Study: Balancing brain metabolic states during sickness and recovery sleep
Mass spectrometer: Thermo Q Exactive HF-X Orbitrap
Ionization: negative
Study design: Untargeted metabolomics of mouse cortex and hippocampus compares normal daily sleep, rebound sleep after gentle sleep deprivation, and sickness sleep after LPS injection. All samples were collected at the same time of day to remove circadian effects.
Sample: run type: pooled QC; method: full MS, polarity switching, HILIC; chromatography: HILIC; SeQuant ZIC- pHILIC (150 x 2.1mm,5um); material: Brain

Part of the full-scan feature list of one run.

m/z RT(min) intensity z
101.061 2.22 4.5e6 -
84.009 2.22 2.2e6 -
220.179 2.24 6.7e5 -
114.936 2.25 7.4e5 -
121.029 2.27 4.2e6 -
75.004 2.27 3.9e6 1
93.034 2.29 5.0e6 -
150.004 2.29 4.7e5 -
87.045 2.33 4.0e6 -
75.020 2.35 1.0e6 -
143.108 2.37 3.9e6 -
135.971 2.37 3.5e5 -
74.997 2.39 9.1e5 -
75.014 2.40 4.2e6 1
219.175 2.40 4.0e6 -
138.019 2.40 3.4e6 -
108.996 2.40 3.9e5 -
73.029 2.44 3.4e6 -
121.029 2.46 4.5e6 -
84.009 2.46 1.7e6 -
121.041 2.46 1.6e6 -
101.061 2.50 5.0e6 -
147.067 2.50 5.7e5 -
130.041 2.50 5.4e5 -
89.024 2.53 3.7e6 -
124.991 2.53 3.8e5 -
93.034 2.55 4.4e6 -
121.041 2.55 2.1e6 -
75.004 2.55 1.6e6 -
93.001 2.55 1.5e6 -
150.004 2.55 4.3e5 -
101.061 2.57 4.7e6 -
133.052 2.59 8.0e5 -
121.029 2.63 4.5e6 -
115.004 2.63 1.5e6 -
165.041 2.63 1.5e6 -
130.041 2.65 7.1e5 -
130.944 2.67 6.0e5 -
115.921 2.67 4.3e5 -
75.014 2.68 1.4e6 -
